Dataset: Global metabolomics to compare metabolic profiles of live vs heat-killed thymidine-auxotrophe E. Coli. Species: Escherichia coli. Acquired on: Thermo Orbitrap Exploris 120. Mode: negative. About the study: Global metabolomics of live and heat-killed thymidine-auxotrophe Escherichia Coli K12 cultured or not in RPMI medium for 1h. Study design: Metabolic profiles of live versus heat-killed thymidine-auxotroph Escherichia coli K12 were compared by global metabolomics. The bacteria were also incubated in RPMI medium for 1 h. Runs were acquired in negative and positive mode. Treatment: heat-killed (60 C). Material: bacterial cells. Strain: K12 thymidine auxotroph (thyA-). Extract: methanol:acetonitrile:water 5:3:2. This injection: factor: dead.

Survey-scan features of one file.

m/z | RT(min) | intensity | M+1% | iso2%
661.359 | 2.71 | 9.0e4 | - | -
526.203 | 2.71 | 8.9e4 | - | -
83.025 | 2.72 | 4.9e5 | - | -
132.868 | 2.72 | 4.2e5 | - | -
791.461 | 2.72 | 2.5e5 | - | -
661.376 | 2.72 | 2.1e5 | - | -
481.115 | 2.72 | 1.3e5 | - | -
734.436 | 2.72 | 1.2e5 | - | -
97.328 | 2.72 | 1.2e5 | - | -
749.634 | 2.72 | 1.2e5 | - | -
489.265 | 2.72 | 1.1e5 | - | -
144.041 | 2.72 | 1.0e5 | - | -
81.612 | 2.72 | 2.7e5 | - | -
506.209 | 2.72 | 2.3e5 | - | -
629.368 | 2.72 | 2.0e5 | - | -
833.427 | 2.72 | 1.7e5 | - | -
91.816 | 2.72 | 1.5e5 | - | -
126.905 | 2.72 | 1.4e5 | - | -
118.933 | 2.72 | 1.2e5 | - | -
127.897 | 2.72 | 9.9e4 | - | -
311.981 | 2.73 | 1.5e5 | - | -
631.366 | 2.73 | 1.0e5 | - | -
439.283 | 2.73 | 1.0e5 | - | -
88.004 | 2.73 | 8.1e4 | - | -
408.269 | 2.73 | 7.3e4 | - | -
120.032 | 2.73 | 6.2e5 | - | -
132.954 | 2.73 | 2.2e5 | - | -
154.869 | 2.73 | 9.6e4 | - | -
389.295 | 2.73 | 2.4e5 | - | -
121.030 | 2.73 | 2.4e5 | - | -
348.267 | 2.73 | 2.3e5 | - | -
149.995 | 2.73 | 2.0e5 | - | -
793.458 | 2.73 | 1.3e5 | - | -
792.465 | 2.73 | 1.1e5 | - | -
137.024 | 2.73 | 9.7e4 | - | -
315.254 | 2.73 | 7.9e4 | - | -
83.025 | 2.74 | 4.5e5 | - | -
513.303 | 2.74 | 1.6e5 | - | -
582.404 | 2.74 | 1.3e5 | - | -
279.233 | 2.74 | 1.1e5 | - | -
393.278 | 2.74 | 1.1e5 | - | -
298.156 | 2.74 | 1.0e5 | - | -
759.518 | 2.74 | 6.6e5 | 56 | 19
480.310 | 2.74 | 4.7e5 | 30 | -
91.317 | 2.74 | 3.7e5 | - | -
65.260 | 2.74 | 3.0e5 | - | -
146.997 | 2.74 | 2.3e5 | - | -
127.341 | 2.74 | 1.9e5 | - | -
714.427 | 2.74 | 1.4e5 | - | -
266.151 | 2.74 | 1.3e5 | - | -
248.582 | 2.74 | 1.3e5 | - | -
571.513 | 2.74 | 1.3e5 | - | -
624.217 | 2.74 | 1.1e5 | - | -
160.869 | 2.74 | 1.0e5 | - | -
587.356 | 2.75 | 3.5e5 | - | -
158.871 | 2.75 | 3.5e5 | - | -
241.217 | 2.75 | 3.2e5 | - | -
602.357 | 2.75 | 2.8e5 | - | -
677.587 | 2.75 | 1.5e5 | - | -
705.518 | 2.75 | 1.4e5 | - | -
734.436 | 2.75 | 1.4e5 | - | -
280.047 | 2.75 | 1.3e5 | - | -
425.186 | 2.75 | 1.3e5 | - | -
727.496 | 2.75 | 1.3e5 | - | -
277.056 | 2.75 | 8.2e4 | - | -
721.611 | 2.75 | 7.6e4 | - | -
125.900 | 2.75 | 2.6e5 | - | -
365.288 | 2.75 | 2.0e5 | - | -
693.572 | 2.75 | 1.8e5 | - | -
396.296 | 2.75 | 1.4e5 | - | -
761.470 | 2.75 | 1.3e5 | - | -
78.168 | 2.75 | 7.0e4 | - | -
618.484 | 2.75 | 6.6e4 | - | -
573.109 | 2.76 | 2.0e5 | - | -
691.565 | 2.76 | 1.6e5 | - | -
474.388 | 2.76 | 1.5e5 | - | -
662.378 | 2.76 | 8.8e4 | - | -
571.112 | 2.76 | 3.1e5 | - | -
667.314 | 2.76 | 1.7e5 | - | -
641.572 | 2.76 | 1.3e5 | - | -
615.359 | 2.76 | 1.2e5 | - | -
469.293 | 2.76 | 1.0e5 | - | -
97.328 | 2.76 | 9.7e4 | - | -
336.966 | 2.76 | 8.4e4 | - | -
277.058 | 2.76 | 8.2e4 | - | -
694.546 | 2.76 | 7.7e4 | - | -
369.268 | 2.77 | 7.0e5 | - | -
83.025 | 2.77 | 4.7e5 | - | -
391.262 | 2.77 | 4.6e5 | - | -
136.026 | 2.77 | 1.3e5 | - | -
541.339 | 2.77 | 1.1e5 | - | -
127.897 | 2.77 | 9.8e4 | - | -
523.217 | 2.77 | 9.4e4 | - | -
815.493 | 2.77 | 8.6e4 | - | -
136.863 | 2.77 | 1.4e5 | - | -
695.578 | 2.77 | 9.2e4 | - | -
526.377 | 2.78 | 1.5e5 | - | -
261.985 | 2.78 | 1.2e5 | - | -
583.398 | 2.78 | 1.2e5 | - | -
683.549 | 2.78 | 1.0e5 | - | -
